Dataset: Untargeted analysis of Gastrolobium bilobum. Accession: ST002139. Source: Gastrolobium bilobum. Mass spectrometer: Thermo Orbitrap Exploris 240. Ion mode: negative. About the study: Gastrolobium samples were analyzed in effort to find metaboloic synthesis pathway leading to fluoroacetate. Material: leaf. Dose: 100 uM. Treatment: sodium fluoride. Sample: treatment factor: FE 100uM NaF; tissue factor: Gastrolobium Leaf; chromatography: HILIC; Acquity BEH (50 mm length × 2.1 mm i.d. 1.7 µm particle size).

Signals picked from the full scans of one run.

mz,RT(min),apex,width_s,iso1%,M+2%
300.109,0.62,1.1e5,3,-,-
346.114,0.63,5.0e4,3,-,-
119.947,0.63,7.7e4,14,-,-
286.071,0.63,6.7e4,3,-,-
313.090,0.63,6.5e4,2,-,-
229.901,0.63,7.8e4,14,-,-
129.936,0.63,1.7e5,28,-,-
285.909,0.63,5.1e4,12,-,-
231.081,0.64,2.0e5,4,21,-
507.114,0.64,9.1e4,5,-,-
188.933,0.64,8.8e4,25,-,-
423.161,0.64,5.7e4,4,-,-
431.192,0.64,4.7e5,4,-,-
215.056,0.64,1.4e5,3,-,-
174.059,0.64,2.0e5,10,-,-
247.100,0.65,8.5e4,4,-,-
163.897,0.65,5.9e4,19,-,-
499.180,0.65,9.9e4,4,-,-
180.900,0.65,1.1e5,20,-,-
273.023,0.66,1.5e5,3,-,-
227.052,0.66,1.1e5,0,-,-
222.026,0.66,2.4e5,2,10,-
244.007,0.66,7.0e4,2,-,-
278.074,0.66,5.8e4,2,-,-
177.040,0.67,1.1e5,4,-,-
97.029,0.67,9.1e4,3,-,-
291.033,0.67,2.1e5,4,-,-
386.841,0.68,5.7e4,11,-,-
213.017,0.68,1.3e5,4,-,-
223.046,0.68,1.0e5,3,-,-
341.030,0.68,5.3e4,3,-,-
240.036,0.68,4.4e5,4,-,-
295.115,0.68,1.1e5,2,-,-
53.012,0.68,5.0e4,3,-,-
540.100,0.68,3.5e5,5,25,-
281.063,0.68,1.2e5,5,-,-
232.119,0.68,7.6e4,2,-,-
188.942,0.68,7.0e4,6,-,-
296.100,0.69,2.3e5,6,14,-
102.949,0.69,9.5e4,11,-,-
274.054,0.69,7.0e4,3,-,-
479.110,0.69,6.1e4,4,-,-
215.014,0.69,5.9e4,3,-,-
196.038,0.69,9.7e4,3,-,-
267.124,0.69,7.7e4,3,-,-
206.067,0.70,4.7e5,3,12,-
223.057,0.70,3.6e5,3,-,-
204.086,0.70,6.6e4,6,-,-
134.895,0.70,1.3e5,9,-,-
212.005,0.70,1.0e5,6,-,-
68.996,0.70,9.3e4,3,-,-
299.919,0.71,1.2e5,20,-,-
448.110,0.71,6.8e4,4,-,-
188.093,0.71,5.4e4,2,-,-
339.838,0.71,8.0e4,15,-,-
134.865,0.71,1.1e5,18,-,-
260.014,0.71,1.1e5,3,-,-
385.114,0.71,8.2e4,3,-,-
296.063,0.71,6.8e4,5,-,-
209.092,0.71,5.7e4,3,-,-
314.013,0.72,8.1e4,11,-,-
158.082,0.72,1.2e5,3,-,-
263.002,0.72,1.0e5,5,-,-
175.061,0.72,4.3e5,6,-,-
245.067,0.72,1.1e5,2,-,-
228.076,0.72,1.3e5,3,-,-
177.903,0.72,6.1e4,9,-,-
93.008,0.73,3.8e5,4,-,-
421.164,0.73,1.5e5,3,29,-
389.135,0.73,1.0e5,5,-,-
306.019,0.73,6.8e4,2,-,-
418.099,0.73,2.3e5,3,-,-
244.004,0.73,8.7e4,4,-,-
252.047,0.73,6.1e4,5,-,-
362.875,0.73,5.2e4,6,-,-
209.043,0.74,1.2e5,2,-,-
250.057,0.74,1.1e5,2,-,-
423.161,0.74,5.3e4,2,-,-
355.104,0.74,1.6e5,3,22,-
213.879,0.74,1.4e5,7,-,-
164.836,0.74,9.0e4,14,-,-
419.103,0.74,5.3e4,2,-,-
236.953,0.74,5.2e4,4,-,-
169.834,0.74,1.0e5,17,-,-
390.870,0.74,9.6e4,13,-,-
225.017,0.74,5.3e4,2,-,-
273.891,0.74,5.2e4,8,-,-
286.018,0.74,5.0e4,9,-,-
162.839,0.75,2.7e5,18,-,-
197.808,0.75,1.0e5,5,-,-
286.986,0.75,9.7e4,2,-,-
68.996,0.75,8.9e4,5,-,-
195.811,0.75,7.8e4,5,-,-
181.072,0.75,9.6e4,3,-,-
171.832,0.75,6.4e4,8,-,-
278.074,0.75,5.6e4,2,-,-
160.842,0.75,2.5e5,15,-,-
253.068,0.75,7.3e4,4,-,-
197.963,0.75,1.8e5,17,-,-
293.176,0.76,5.9e4,9,-,-
173.046,0.76,9.4e4,3,-,-
167.837,0.77,9.5e4,7,-,-
91.000,0.77,3.4e5,3,-,-
300.109,0.77,6.5e4,3,-,-
153.869,0.77,5.5e4,9,-,-
93.008,0.77,4.0e5,3,-,-
136.863,0.77,5.8e4,8,-,-
247.100,0.78,7.0e4,4,-,-
115.040,0.78,9.3e4,3,-,-
136.892,0.78,5.6e4,8,-,-
230.960,0.79,1.5e5,2,-,-
129.976,0.79,1.2e5,5,-,-
216.013,0.79,9.6e4,2,-,-
198.040,0.79,1.0e5,7,-,-
233.943,0.79,1.2e5,8,-,-
323.062,0.79,8.0e4,2,-,-
348.034,0.79,6.1e4,7,-,-
170.871,0.79,5.6e4,8,-,-
146.939,0.80,4.2e5,28,-,-
357.098,0.80,1.9e5,4,-,-
68.014,0.80,5.2e4,5,-,-
299.041,0.80,8.3e4,8,-,-
198.046,0.80,3.3e5,7,-,-
249.044,0.80,2.6e5,7,-,-
102.949,0.80,8.5e4,10,-,-
234.973,0.80,5.8e4,6,-,-
363.081,0.80,5.7e4,4,-,-
129.976,0.81,1.2e5,10,-,-
113.989,0.81,7.2e4,12,-,-
415.086,0.81,6.6e4,2,-,-
296.136,0.81,6.8e4,4,-,-
337.070,0.81,1.5e5,5,-,-
227.060,0.81,5.1e4,4,-,-
231.946,0.82,1.8e5,8,-,-
365.092,0.82,8.0e4,4,-,-
180.973,0.82,5.5e4,7,-,-
327.087,0.82,5.1e4,7,-,-
348.102,0.82,9.0e4,4,-,-
101.934,0.83,1.2e5,7,-,-
279.978,0.83,5.3e4,6,-,-
192.929,0.83,9.2e4,13,-,-
66.010,0.83,7.4e4,4,-,-
349.867,0.84,6.1e4,12,-,-
118.924,0.84,6.3e4,5,-,-
171.027,0.84,5.6e4,6,-,-
262.975,0.85,1.1e5,7,-,-
498.024,0.85,7.6e4,7,-,-
388.089,0.85,5.3e4,3,-,-
233.972,0.86,4.9e5,7,-,-
172.021,0.86,2.3e5,7,-,-
208.002,0.86,5.4e4,7,-,-
134.895,0.86,1.5e5,13,-,-
320.981,0.86,6.1e4,7,-,-
345.119,0.87,1.0e5,3,-,-
180.053,0.87,1.6e5,7,-,-
131.035,0.87,9.7e4,1,-,-
135.044,0.87,1.1e5,6,-,-
235.058,0.87,2.0e5,2,13,-
318.940,0.87,6.9e4,5,-,-
100.004,0.88,4.1e5,1,-,-
407.135,0.88,5.1e4,6,-,-
174.926,0.88,5.0e4,6,-,-
231.077,0.88,4.4e5,13,-,-
187.061,0.88,6.5e4,3,-,-
288.965,0.88,5.1e4,1,-,-
131.035,0.89,1.1e5,2,-,-
227.055,0.89,6.8e4,4,-,-
100.004,0.89,4.5e5,4,-,-
93.021,0.89,1.4e5,5,-,-
157.014,0.90,1.9e5,2,-,-
274.019,0.90,6.5e4,3,-,-
381.068,0.90,8.2e4,3,-,-
72.993,0.90,1.9e5,4,-,-
137.036,0.90,6.3e4,3,-,-
172.025,0.91,9.3e4,16,-,-
232.081,0.91,7.4e4,10,-,-
57.976,0.91,5.8e4,4,-,-
213.017,0.91,3.3e5,3,-,-
223.046,0.91,2.4e5,3,-,-
336.999,0.91,7.8e4,7,-,-
299.065,0.91,6.6e4,7,-,-
240.036,0.91,5.9e5,3,-,-
159.030,0.91,8.0e4,2,-,-
191.056,0.91,5.9e4,2,-,-
299.077,0.91,6.5e4,4,-,-
291.033,0.92,2.0e5,3,-,-
157.051,0.92,1.1e5,5,-,-
177.040,0.92,4.3e5,3,8,-
93.008,0.92,4.3e5,5,-,-
215.014,0.92,1.1e5,3,-,-
127.924,0.92,5.9e4,3,-,-
99.009,0.92,5.0e5,5,-,-
128.960,0.92,1.7e5,28,-,-
348.102,0.92,1.3e5,3,-,-
364.089,0.93,5.2e5,3,-,-
337.069,0.93,1.5e5,3,-,-
150.056,0.93,1.4e5,4,-,-
194.046,0.93,6.9e4,5,-,-
423.179,0.93,5.5e4,3,-,-
450.198,0.93,2.0e5,3,-,-
132.868,0.93,1.4e5,12,-,-
80.002,0.94,5.7e4,2,-,-
339.067,0.94,5.2e4,5,-,-
433.208,0.94,2.1e5,3,-,-
235.021,0.94,7.9e4,5,-,-
435.224,0.94,8.5e4,3,-,-
349.078,0.95,1.2e5,4,-,-
221.019,0.95,5.4e4,2,-,-
173.082,0.95,1.4e5,2,-,-
253.031,0.95,1.3e5,5,-,-
190.054,0.96,5.8e4,2,-,-
226.012,0.96,7.6e4,3,-,-
337.078,0.96,7.1e4,3,-,-
192.061,0.96,6.6e4,3,-,-
273.942,0.96,7.9e4,1,-,-
353.109,0.97,1.3e5,6,-,-
101.934,0.97,1.3e5,5,-,-
384.088,0.97,8.2e4,3,-,-
355.024,0.98,5.5e4,2,-,-
292.031,0.98,6.2e5,8,-,-
57.035,0.98,3.4e5,1,-,-
307.935,0.98,1.2e5,5,-,-
126.905,0.98,8.3e4,5,-,-
183.986,0.98,7.1e4,2,-,-
199.960,0.98,6.3e4,2,-,-
281.099,0.98,2.2e5,3,-,-
132.992,0.98,8.5e4,2,-,-
318.029,0.98,1.4e5,2,-,-
337.019,0.98,1.2e5,3,-,-
257.023,0.99,6.9e4,1,-,-
303.081,0.99,1.2e5,2,-,-
253.988,0.99,9.2e4,1,-,-
293.035,0.99,9.2e4,4,-,-
383.080,0.99,9.0e4,2,-,-
382.081,0.99,8.5e4,2,-,-
313.937,0.99,7.4e4,1,-,-
242.000,0.99,7.1e4,2,-,-
411.134,0.99,4.7e5,3,-,-
414.102,0.99,1.0e5,2,-,-
221.019,0.99,8.4e4,2,-,-
332.949,0.99,7.5e4,2,-,-
227.058,0.99,2.0e5,2,-,-
334.078,0.99,1.1e5,2,-,-
280.031,0.99,1.0e5,4,-,-
288.950,0.99,7.7e4,1,-,-
160.062,0.99,6.7e4,2,-,-
286.091,1.00,1.2e5,3,-,-
63.504,1.00,9.7e4,2,-,-
129.024,1.00,6.8e4,1,-,-
352.088,1.00,1.5e5,2,-,-
68.002,1.00,1.1e5,3,-,-
68.996,1.00,8.8e4,3,-,-
307.017,1.00,2.3e5,8,-,-
80.917,1.00,2.0e5,1,-,-
340.922,1.00,8.9e4,6,-,-
226.985,1.00,2.2e5,2,-,-
173.046,1.00,2.0e5,6,-,-
281.051,1.01,1.2e5,6,-,-
412.136,1.01,1.2e5,3,-,-
227.054,1.01,2.2e5,1,-,-
56.749,1.01,9.6e4,3,-,-
424.108,1.02,2.3e5,4,-,-
365.072,1.02,6.2e5,5,23,-
227.992,1.02,1.1e5,3,-,-
193.024,1.02,1.1e5,1,-,-
191.015,1.02,8.1e4,1,-,-
273.961,1.02,8.1e4,3,-,-
291.947,1.02,1.5e5,4,-,-
256.971,1.02,4.7e5,5,-,-
259.007,1.02,3.1e5,5,-,-
405.094,1.02,2.4e5,4,-,-
257.023,1.02,1.3e5,2,-,-
324.958,1.03,1.7e5,4,-,-
117.019,1.03,1.7e5,5,-,-
257.987,1.03,1.3e5,4,-,-
464.961,1.03,8.5e4,1,-,-
166.996,1.03,6.2e5,5,-,-
435.958,1.03,4.0e5,2,-,-
189.004,1.03,2.1e5,4,-,-
202.085,1.03,1.4e5,3,-,-
391.033,1.03,1.2e5,1,-,-
93.008,1.03,4.7e5,14,-,-
517.211,1.03,1.8e5,2,-,-
63.504,1.03,1.5e5,2,-,-
399.935,1.03,1.5e5,1,-,-
308.956,1.03,2.5e5,4,-,-
430.987,1.03,2.3e5,5,-,-
357.005,1.03,1.7e5,2,-,-
369.008,1.03,1.5e5,2,-,-
176.817,1.04,3.7e5,4,-,-
308.984,1.04,2.9e5,5,-,-
180.813,1.04,2.5e5,4,-,-
405.006,1.04,1.7e5,6,-,-
331.948,1.04,5.8e5,5,20,-
250.003,1.04,3.1e5,7,-,-
156.975,1.04,1.3e5,4,-,-
313.937,1.04,1.3e5,2,-,-
224.763,1.04,3.7e5,3,-,-
288.957,1.04,1.9e5,2,-,-
290.954,1.04,1.7e5,2,-,-
101.024,1.04,3.5e5,7,-,-
381.031,1.04,2.2e5,3,-,-
418.955,1.04,2.0e5,4,-,-
337.019,1.04,1.7e5,2,-,-
63.504,1.04,1.4e5,1,-,-
393.031,1.04,1.3e5,1,-,-
318.932,1.04,9.1e4,1,-,-
78.919,1.05,3.6e5,2,-,-
272.026,1.05,3.1e5,3,-,-
309.046,1.05,2.5e5,5,-,-
80.917,1.05,4.0e5,4,-,-
425.003,1.05,2.9e5,2,-,-
120.032,1.05,2.8e5,3,-,-
59.013,1.05,1.6e5,4,-,-
78.918,1.05,1.5e5,4,-,-
222.765,1.05,4.1e5,3,-,-
182.970,1.05,3.2e5,5,-,-
415.013,1.05,2.7e5,4,-,-
428.032,1.05,1.5e5,3,-,-
175.061,1.05,4.3e5,5,-,-
61.988,1.05,3.9e5,5,-,-
73.029,1.05,3.4e5,4,-,-
503.195,1.05,2.8e5,3,-,-
245.007,1.05,2.3e5,3,-,-
197.007,1.05,2.3e5,4,-,-
86.033,1.05,1.1e5,1,-,-
178.815,1.05,6.1e5,4,-,-
230.998,1.05,3.3e5,4,-,-
239.030,1.05,3.2e5,6,-,-
150.056,1.06,1.7e5,2,-,-
83.014,1.06,4.4e5,8,-,-
410.021,1.06,4.2e5,3,-,-
174.017,1.06,3.5e5,3,-,-
115.004,1.06,2.1e5,3,-,-
280.031,1.06,1.9e5,2,-,-
202.073,1.06,1.7e5,5,-,-
101.013,1.06,1.4e5,4,-,-
386.073,1.06,4.4e5,2,-,-
194.046,1.06,1.3e5,4,-,-
554.997,1.06,2.0e5,4,-,-
393.031,1.06,1.3e5,1,-,-
477.104,1.07,2.6e5,3,-,-
227.059,1.07,2.7e5,1,-,-
88.004,1.07,1.3e5,2,-,-
291.036,1.07,1.0e5,1,-,-
73.029,1.07,2.8e5,2,-,-
312.095,1.07,2.6e5,5,-,-
144.002,1.07,4.2e5,4,-,-
336.999,1.07,4.0e5,2,-,-
275.041,1.07,1.9e5,2,-,-
227.053,1.07,1.5e5,2,-,-
339.105,1.07,1.5e5,2,-,-
382.063,1.08,3.7e5,1,-,-
375.016,1.08,1.7e5,2,-,-
86.033,1.08,9.1e4,2,-,-
190.036,1.08,4.4e5,4,-,-
357.005,1.08,4.2e5,2,-,-
223.046,1.08,8.5e4,3,-,-
620.324,1.08,7.4e4,1,-,-
177.040,1.09,1.3e5,3,-,-
127.004,1.09,7.4e4,3,-,-
195.101,1.09,7.4e4,2,-,-
236.041,1.09,2.9e5,3,-,-
113.991,1.09,1.4e5,2,-,-
278.125,1.09,8.3e4,2,-,-
322.114,1.09,3.1e5,3,-,-
184.075,1.09,9.1e4,2,-,-
146.018,1.09,8.1e4,2,-,-
134.047,1.10,5.8e4,3,-,-
68.002,1.10,1.3e5,1,-,-
87.009,1.10,6.3e4,3,-,-
492.314,1.10,1.3e5,2,-,-
163.025,1.10,1.4e5,11,-,-
206.103,1.11,9.8e4,2,-,-
211.094,1.11,1.5e5,4,-,-
296.981,1.11,1.1e5,5,-,-
294.028,1.11,1.1e5,3,-,-
66.010,1.11,1.1e5,6,-,-
190.842,1.11,6.1e4,3,-,-
263.041,1.12,3.1e5,3,-,-
433.208,1.12,1.5e5,2,-,-
227.055,1.12,8.7e4,2,-,-
449.203,1.12,5.5e4,2,-,-
319.067,1.12,6.9e4,3,-,-
197.007,1.12,5.5e4,1,-,-
281.051,1.12,4.4e5,1,-,-
307.067,1.12,1.3e5,1,-,-
165.022,1.12,5.0e4,2,-,-
385.052,1.12,1.2e5,2,-,-
267.036,1.12,6.1e4,2,-,-
291.036,1.12,5.8e4,2,-,-
353.109,1.13,1.3e5,2,-,-
405.006,1.13,7.4e4,6,-,-
321.083,1.13,5.9e4,1,-,-
551.271,1.13,5.2e4,1,-,-
280.031,1.13,1.8e5,3,-,-
400.945,1.13,1.1e5,4,-,-
173.045,1.13,9.9e4,4,-,-
386.073,1.13,5.3e4,1,-,-
337.078,1.13,1.0e5,2,-,-
